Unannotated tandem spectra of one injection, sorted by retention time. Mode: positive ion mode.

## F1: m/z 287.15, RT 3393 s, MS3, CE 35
110.844:9 136.711:4 145.961:4 171.264:3 242.977:3 269.078:100

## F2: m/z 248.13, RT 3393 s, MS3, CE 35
119.650:3 122.091:9 145.833:5 159.177:8 160.219:7 174.019:3 175.020:3 187.468:9 188.132:22 190.853:3 191.986:18 196.263:4 202.290:4 203.324:4 206.053:6 211.934:3 220.214:100 230.193:100

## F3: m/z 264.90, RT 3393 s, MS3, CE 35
246.165:100

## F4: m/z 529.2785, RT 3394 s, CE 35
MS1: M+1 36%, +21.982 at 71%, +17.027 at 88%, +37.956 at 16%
157.127:5 187.236:3 200.963:6 210.973:5 218.945:2 229.010:14 247.118:100 264.871:91 303.006:3 475.445:2 487.769:2 492.566:27 493.248:10 509.522:5 510.575:36 511.318:16 512.413:3 520.409:7

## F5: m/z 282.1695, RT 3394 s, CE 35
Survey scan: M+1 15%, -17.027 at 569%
76.958:2 152.894:1 163.979:1 180.848:1 188.094:1 192.063:10 201.235:3 238.261:1 247.067:3 254.052:2 264.258:24 264.939:100 273.041:1

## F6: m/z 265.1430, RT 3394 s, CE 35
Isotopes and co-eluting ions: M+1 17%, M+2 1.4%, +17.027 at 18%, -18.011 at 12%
138.175:2 162.980:1 173.980:2 188.039:2 192.163:2 202.016:1 206.112:12 210.147:12 220.227:7 221.179:2 224.978:3 229.976:3 236.969:2 238.254:31 248.215:100 257.280:2

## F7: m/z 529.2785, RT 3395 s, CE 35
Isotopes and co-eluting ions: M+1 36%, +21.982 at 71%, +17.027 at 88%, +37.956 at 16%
187.211:8 212.144:7 219.137:6 230.188:10 247.091:66 248.059:65 265.034:39 266.003:48 266.977:5 278.039:5 338.142:6 470.910:7 486.125:4 487.205:5 489.095:8 493.658:49 511.782:100 513.127:7

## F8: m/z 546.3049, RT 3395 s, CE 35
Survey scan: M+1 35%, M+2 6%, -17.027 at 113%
175.096:13 255.232:12 271.018:9 283.224:13 300.944:11 327.292:11 413.275:8 439.232:11 477.192:15 485.216:18 488.507:6 503.397:11 511.329:6 519.185:12 529.182:100 530.614:15 537.809:32 538.442:21

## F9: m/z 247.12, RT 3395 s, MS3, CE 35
150.339:4 163.147:7 187.184:27 191.420:2 201.031:19 211.299:7 229.152:100

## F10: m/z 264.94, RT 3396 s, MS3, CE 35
236.242:28 246.352:100

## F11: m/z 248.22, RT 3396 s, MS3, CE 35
121.023:5 131.990:8 146.220:4 160.282:5 163.057:3 164.136:2 174.971:7 178.016:3 190.013:4 192.091:13 204.058:8 205.077:3 205.923:5 218.158:4 219.096:3 220.212:100 230.094:46 231.478:8

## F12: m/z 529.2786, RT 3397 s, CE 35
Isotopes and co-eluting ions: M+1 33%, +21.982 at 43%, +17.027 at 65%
148.971:7 186.957:22 191.915:5 206.129:2 211.263:2 230.091:9 247.088:100 248.094:87 264.879:77 265.893:60 299.043:8 336.970:6 404.130:7 493.839:45 503.156:3 511.723:51 513.378:3 515.243:3

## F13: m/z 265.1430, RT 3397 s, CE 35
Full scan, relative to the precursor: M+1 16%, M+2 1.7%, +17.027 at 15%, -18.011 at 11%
101.005:2 159.930:2 164.142:1 182.088:3 183.804:1 188.111:2 191.055:1 201.986:5 206.152:9 207.156:1 210.063:10 220.084:17 224.027:1 230.039:10 238.206:27 239.036:1 248.156:100 249.202:3

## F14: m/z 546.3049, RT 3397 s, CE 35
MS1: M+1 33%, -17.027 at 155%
300.961:9 352.211:10 363.085:7 378.320:17 414.855:14 439.115:9 439.717:9 443.006:15 445.115:14 449.158:17 485.536:11 499.097:5 503.291:31 511.256:5 513.271:11 514.127:12 529.312:100 530.406:15

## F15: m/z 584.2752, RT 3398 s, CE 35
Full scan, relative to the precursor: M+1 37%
275.200:3 301.044:1 301.989:2 319.141:11 320.152:5 420.294:100 438.327:88 464.120:1 522.253:2 548.072:8 565.509:5 566.197:25

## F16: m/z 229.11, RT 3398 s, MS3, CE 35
120.987:5 145.148:2 159.144:7 167.128:1 169.059:1 170.144:7 172.269:5 173.147:33 183.187:16 185.163:9 186.509:5 187.135:97 193.001:2 196.224:2 201.125:100 211.175:62 214.060:6

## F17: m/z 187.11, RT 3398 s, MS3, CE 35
117.012:2 119.135:2 131.211:2 141.081:1 142.964:2 144.303:3 144.995:2 157.244:2 159.051:100 169.161:7 172.110:25

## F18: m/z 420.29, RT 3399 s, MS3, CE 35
146.911:22 155.124:7 176.207:3 203.103:78 204.097:50 217.153:100 218.221:10 247.198:2 257.413:1 273.588:4 274.502:15 275.327:48 310.886:1 357.979:2

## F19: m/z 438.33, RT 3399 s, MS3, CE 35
146.977:11 155.153:5 204.023:100 218.283:6 235.128:1 274.211:9 275.277:11 292.243:63 318.222:3 420.540:14 421.371:37

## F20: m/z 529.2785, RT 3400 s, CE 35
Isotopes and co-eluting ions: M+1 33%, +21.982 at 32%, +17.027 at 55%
188.184:6 229.196:12 230.189:25 246.998:63 248.138:100 264.983:57 266.032:88 284.892:5 312.126:4 440.344:8 452.352:4 493.493:11 494.109:23 494.750:8 511.554:59 512.220:52 513.247:4 520.785:7

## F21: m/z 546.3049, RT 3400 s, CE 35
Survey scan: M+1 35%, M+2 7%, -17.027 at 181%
256.725:12 281.758:7 283.195:29 300.875:12 394.146:28 399.269:12 416.383:26 449.028:16 471.029:9 475.154:13 487.094:7 493.231:71 503.391:100 504.777:22 511.571:60 529.023:49 530.279:16

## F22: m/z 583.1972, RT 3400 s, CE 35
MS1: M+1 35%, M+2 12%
257.137:2 275.138:2 301.121:6 319.127:54 459.317:1 503.177:5 521.244:7 529.192:1 547.094:15 565.121:100

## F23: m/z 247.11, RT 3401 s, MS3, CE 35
121.069:2 135.256:3 137.059:3 145.088:3 149.084:3 152.971:2 163.067:7 176.973:3 183.246:4 185.200:2 187.143:19 191.143:6 201.170:14 203.156:8 205.144:5 211.079:5 219.131:17 229.218:100

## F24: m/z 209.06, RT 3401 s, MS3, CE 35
118.812:8 121.007:26 147.385:13 148.939:46 163.072:34 181.215:5 191.104:100

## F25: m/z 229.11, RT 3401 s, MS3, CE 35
121.068:6 142.944:1 145.070:4 156.966:1 159.056:6 161.019:2 169.102:1 170.084:6 172.292:3 173.130:26 181.140:1 183.146:13 185.133:9 187.053:86 193.147:4 201.142:100 211.072:46 214.094:6

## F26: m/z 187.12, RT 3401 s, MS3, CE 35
145.136:4 159.105:100 169.006:6 172.155:9

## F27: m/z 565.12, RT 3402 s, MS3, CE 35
187.257:4 206.562:1 255.089:3 257.041:6 275.167:6 283.189:2 291.013:2 301.115:25 318.406:6 319.150:100 459.326:1 503.058:11 521.237:9 529.013:1 547.244:36

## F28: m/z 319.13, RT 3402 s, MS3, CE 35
186.908:2 188.925:2 229.018:4 255.209:5 257.098:19 273.004:4 274.546:3 275.161:17 282.917:2 291.096:2 301.071:100

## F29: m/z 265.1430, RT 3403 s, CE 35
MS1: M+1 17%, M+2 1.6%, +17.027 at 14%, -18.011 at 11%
110.939:1 135.098:1 151.134:1 173.122:1 185.151:2 187.143:1 191.176:1 201.243:3 203.148:1 205.137:2 209.021:9 219.077:5 229.122:5 247.072:100

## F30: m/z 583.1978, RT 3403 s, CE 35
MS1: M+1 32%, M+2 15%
187.159:1 274.987:1 301.130:6 319.084:49 459.321:1 503.179:6 521.216:6 529.240:2 547.214:17 565.118:100

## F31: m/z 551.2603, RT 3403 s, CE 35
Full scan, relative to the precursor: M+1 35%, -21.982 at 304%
269.239:2 269.950:1 287.137:100 288.247:77 427.343:2 445.241:1 465.235:1 479.683:1 516.471:5 533.058:2 534.302:16 535.222:1

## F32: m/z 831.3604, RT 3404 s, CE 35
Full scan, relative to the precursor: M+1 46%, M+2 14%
567.273:100 653.175:2 668.561:1 814.243:1

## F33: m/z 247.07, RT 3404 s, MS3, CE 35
95.124:1 137.147:2 149.094:4 162.974:5 165.069:1 173.125:1 185.250:2 187.167:13 189.016:2 191.048:4 201.242:10 203.075:3 204.965:2 211.118:8 219.172:11 229.155:100

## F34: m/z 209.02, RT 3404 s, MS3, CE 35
111.259:43 119.135:53 120.828:13 148.947:46 163.261:70 190.863:100

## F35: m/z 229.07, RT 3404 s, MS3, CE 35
121.004:6 145.177:4 157.244:3 159.110:9 161.178:2 166.944:2 170.063:10 171.063:2 173.052:35 183.152:12 185.141:6 186.472:7 187.165:79 193.214:5 196.169:4 201.171:100 211.049:54 214.233:10

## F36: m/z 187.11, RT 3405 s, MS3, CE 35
119.174:1 130.920:4 144.984:5 156.853:1 159.072:100 169.010:7 172.091:13

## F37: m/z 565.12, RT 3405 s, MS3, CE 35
187.352:2 215.066:1 257.175:8 273.003:1 275.136:5 283.160:3 301.016:25 319.136:100 329.407:1 337.053:2 459.305:2 485.426:1 503.226:17 521.241:16 547.189:45

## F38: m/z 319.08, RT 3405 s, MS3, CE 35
187.050:2 213.172:3 214.951:1 229.087:4 255.168:1 257.098:13 259.039:1 273.040:2 275.009:9 283.126:8 291.160:2 301.109:100

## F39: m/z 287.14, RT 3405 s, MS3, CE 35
269.000:100

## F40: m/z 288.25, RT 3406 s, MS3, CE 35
232.130:100 270.171:83

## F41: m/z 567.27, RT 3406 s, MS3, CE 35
209.153:2 239.060:2 241.035:4 259.255:5 267.285:1 285.071:11 303.152:100 320.687:16 339.151:2 395.154:1 413.172:10 439.272:2 467.088:1 487.591:2 505.043:2 523.257:6 531.215:2 549.306:80

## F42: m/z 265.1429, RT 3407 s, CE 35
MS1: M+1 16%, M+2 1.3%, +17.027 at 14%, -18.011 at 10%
163.043:1 177.138:1 187.176:2 191.113:2 201.122:3 203.013:2 205.062:5 209.066:5 219.093:6 229.112:6 247.055:100

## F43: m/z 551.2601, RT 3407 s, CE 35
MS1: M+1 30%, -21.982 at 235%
287.150:100 288.214:91 372.135:1 400.384:1 436.100:2 475.373:2 489.446:3 492.655:1 515.211:2 524.357:1 529.320:1 533.351:4 534.385:19 538.531:1

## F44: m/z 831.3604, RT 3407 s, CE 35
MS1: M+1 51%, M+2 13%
567.297:100 813.545:1

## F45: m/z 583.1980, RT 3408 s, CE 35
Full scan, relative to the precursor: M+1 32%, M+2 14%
257.108:3 275.126:2 301.077:8 319.158:46 436.467:1 503.234:3 521.291:7 529.220:1 547.286:21 565.128:100 565.794:1

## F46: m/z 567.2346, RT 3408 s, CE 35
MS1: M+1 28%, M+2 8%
239.148:4 252.070:2 259.067:4 267.001:4 269.950:2 285.110:10 303.066:100 304.106:2 308.807:2 327.067:2 413.083:3 480.206:2 486.248:5 487.410:2 523.247:8 531.240:8 549.258:62 550.272:3

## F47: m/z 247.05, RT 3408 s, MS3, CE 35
120.897:2 149.117:4 150.338:1 152.874:2 162.973:8 164.825:1 173.097:2 177.071:4 183.139:4 185.102:1 187.172:16 191.092:19 201.166:13 203.082:2 204.968:2 211.142:6 219.155:8 229.084:100

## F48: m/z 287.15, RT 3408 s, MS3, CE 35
243.318:9 269.066:100

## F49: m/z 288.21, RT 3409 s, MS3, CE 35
270.102:100

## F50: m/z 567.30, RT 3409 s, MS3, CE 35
239.062:2 266.983:5 285.104:10 303.098:100 319.738:2 320.936:16 413.132:6 456.682:1 505.383:4 523.396:4 531.359:3 549.289:51

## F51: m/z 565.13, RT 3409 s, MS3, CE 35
187.235:1 214.955:1 257.114:6 259.303:1 274.241:1 275.279:3 283.079:2 301.094:31 317.081:2 319.091:100 387.210:1 459.428:2 485.333:2 503.189:10 521.201:7 529.170:3 547.206:34

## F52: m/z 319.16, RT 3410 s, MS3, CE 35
187.290:4 227.043:3 247.133:3 255.065:4 257.043:19 273.047:4 275.011:15 283.231:5 301.060:100 301.682:2

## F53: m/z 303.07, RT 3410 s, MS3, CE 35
218.921:5 241.143:12 243.274:3 247.180:5 259.193:11 267.208:17 285.166:100

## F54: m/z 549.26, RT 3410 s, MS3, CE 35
210.024:4 241.224:3 267.205:4 284.783:18 303.174:100 319.171:2 321.165:6 343.802:8 448.104:3 450.570:6 493.647:3 505.258:3 531.095:20

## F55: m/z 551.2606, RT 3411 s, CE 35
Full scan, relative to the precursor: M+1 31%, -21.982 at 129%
287.114:98 288.207:100 468.338:1 471.232:1 490.229:2 498.738:4 515.543:1 516.397:1 526.165:2 533.341:5 534.240:20 535.206:2

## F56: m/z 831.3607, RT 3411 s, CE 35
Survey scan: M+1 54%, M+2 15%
567.298:100 813.293:1

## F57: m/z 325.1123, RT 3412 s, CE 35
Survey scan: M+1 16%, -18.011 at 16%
126.927:2 144.886:12 163.016:8 208.149:1 217.255:2 222.853:4 226.985:1 229.160:4 242.957:3 249.122:2 252.891:5 259.324:2 268.167:39 269.274:49 271.070:21 278.914:1 288.876:100 307.056:24

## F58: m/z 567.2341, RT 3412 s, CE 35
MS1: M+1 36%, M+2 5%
239.118:4 247.102:2 259.120:5 267.220:6 285.134:19 303.215:100 320.942:8 395.155:3 413.137:9 438.817:1 487.359:2 505.410:2 521.756:1 523.365:2 531.414:12 549.202:60 550.623:6 558.573:4

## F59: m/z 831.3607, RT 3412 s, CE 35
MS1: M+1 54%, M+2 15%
303.128:5 399.423:11 409.991:10 470.104:3 550.572:2 567.234:47 568.278:100 568.931:2 638.076:8 751.545:2 778.410:9 786.047:3 809.010:14

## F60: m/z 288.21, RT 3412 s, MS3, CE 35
270.204:100

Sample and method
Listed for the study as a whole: food metagenome, blank sample
Acquired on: LTQ-FT (Thermo Fisher Scientific)
Run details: food: Honey; organism: food metagenome
Study: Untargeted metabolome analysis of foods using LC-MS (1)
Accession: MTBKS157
